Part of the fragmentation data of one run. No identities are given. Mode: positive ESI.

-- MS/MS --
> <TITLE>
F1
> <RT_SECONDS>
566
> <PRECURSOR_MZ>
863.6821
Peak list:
576.507 | 100
846.722 | 68
590.485 | 59
575.502 | 47
604.536 | 28
589.483 | 26
602.517 | 23
550.490 | 21
828.710 | 20
578.518 | 19
564.464 | 17
549.488 | 17
548.472 | 11
552.509 | 10
591.504 | 10
547.473 | 9
592.499 | 9
601.518 | 8
574.490 | 8
603.524 | 8
566.486 | 7
603.550 | 7

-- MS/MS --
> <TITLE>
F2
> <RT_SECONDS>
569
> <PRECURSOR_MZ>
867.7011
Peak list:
867.706 | 100
578.522 | 40
577.517 | 19
576.506 | 19
850.756 | 12
550.489 | 12
832.745 | 11
575.501 | 9
549.484 | 7
552.507 | 3
808.590 | 3
594.514 | 2
551.505 | 2
593.510 | 2
684.602 | 1
598.490 | 1
572.474 | 1
600.503 | 1
570.458 | 1
580.533 | 1
579.528 | 1
599.492 | 1

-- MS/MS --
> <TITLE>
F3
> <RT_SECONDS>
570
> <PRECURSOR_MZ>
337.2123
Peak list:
59.063 | 100
337.211 | 50
295.183 | 3
279.090 | 3
277.210 | 2
254.141 | 1

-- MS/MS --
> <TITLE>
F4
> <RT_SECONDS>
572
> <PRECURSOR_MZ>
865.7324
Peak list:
865.729 | 100
592.502 | 29
591.496 | 14
848.731 | 12
578.520 | 8
566.486 | 7
552.505 | 6
598.487 | 6
520.443 | 6
600.506 | 4
565.483 | 4
551.504 | 4
577.516 | 3
519.440 | 3
568.444 | 3
597.489 | 2
567.440 | 2
624.507 | 2
599.503 | 2
570.461 | 2
544.444 | 2
550.490 | 1

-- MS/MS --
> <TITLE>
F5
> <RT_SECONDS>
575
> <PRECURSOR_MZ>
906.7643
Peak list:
871.774 | 100
577.516 | 52
589.518 | 48
615.529 | 46
603.535 | 28
633.511 | 24
607.496 | 20
889.777 | 18
591.536 | 15
601.515 | 14
587.503 | 8
575.505 | 7
853.760 | 6
617.547 | 6
605.543 | 5
59.063 | 3
846.641 | 2
857.709 | 2
604.542 | 2
619.536 | 2
903.886 | 2
606.514 | 2

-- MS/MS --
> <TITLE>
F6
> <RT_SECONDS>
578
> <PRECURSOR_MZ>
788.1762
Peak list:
184.071 | 100
575.499 | 19
491.412 | 15
603.519 | 12
786.103 | 10
313.276 | 7
769.648 | 7
601.524 | 7
489.396 | 6
515.405 | 5
573.475 | 5
605.559 | 4
573.504 | 4
549.474 | 4
603.549 | 4

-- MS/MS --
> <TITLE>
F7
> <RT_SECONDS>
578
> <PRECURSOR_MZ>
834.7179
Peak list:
834.716 | 100
577.519 | 51
575.503 | 46
603.534 | 28
549.484 | 6
817.692 | 4
561.449 | 3
88.113 | 3
535.438 | 1
523.467 | 1
313.272 | 1
517.426 | 1
605.557 | 1
184.072 | 1

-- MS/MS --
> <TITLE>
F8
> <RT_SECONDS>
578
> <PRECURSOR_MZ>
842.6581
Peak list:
545.455 | 100
825.694 | 98
571.470 | 88
575.493 | 71
573.487 | 61
574.489 | 58
599.501 | 45
547.471 | 42
601.514 | 40
544.441 | 21
543.437 | 18
520.445 | 16
521.450 | 16
600.506 | 15
597.486 | 14
570.459 | 13
603.528 | 13
184.073 | 11
602.522 | 11
807.686 | 10
519.440 | 7
569.455 | 7

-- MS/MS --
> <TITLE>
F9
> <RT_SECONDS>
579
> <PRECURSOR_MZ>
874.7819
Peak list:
689.646 | 100
184.073 | 86
185.076 | 24
871.925 | 9
186.077 | 8
102.128 | 5

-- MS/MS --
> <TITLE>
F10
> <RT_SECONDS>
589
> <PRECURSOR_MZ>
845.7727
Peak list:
574.490 | 100
548.474 | 86
828.712 | 73
547.469 | 55
573.486 | 52
184.073 | 47
600.503 | 30
546.457 | 24
602.515 | 23
576.503 | 21
603.525 | 20
604.526 | 19
601.516 | 16
575.495 | 15
549.477 | 15
545.451 | 15
599.499 | 15
572.472 | 13
550.480 | 11
810.702 | 9
571.464 | 8
577.514 | 7

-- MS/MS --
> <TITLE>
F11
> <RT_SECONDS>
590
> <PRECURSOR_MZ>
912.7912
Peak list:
601.518 | 100
895.733 | 37
603.534 | 15
88.113 | 13
599.503 | 6
613.492 | 5
575.496 | 4
615.487 | 4
614.481 | 2
600.500 | 2
625.518 | 2
877.723 | 2
184.071 | 2
909.830 | 2
59.063 | 1
339.292 | 1
653.552 | 1

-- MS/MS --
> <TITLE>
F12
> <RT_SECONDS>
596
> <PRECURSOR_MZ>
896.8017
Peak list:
599.502 | 100
879.740 | 79
575.495 | 38
574.491 | 37
601.514 | 32
597.487 | 28
598.491 | 16
625.510 | 15
573.487 | 15
624.507 | 11
600.508 | 11
861.731 | 8
337.273 | 5
893.895 | 5
263.236 | 4
623.501 | 4
596.473 | 3
287.235 | 3
576.507 | 3
261.220 | 3
577.507 | 3
288.240 | 3

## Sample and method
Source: Mus musculus
Strain: C57BL/6
Material: sciatic nerve
Treatment: high-fat diet
Time: 24 weeks of age
Project: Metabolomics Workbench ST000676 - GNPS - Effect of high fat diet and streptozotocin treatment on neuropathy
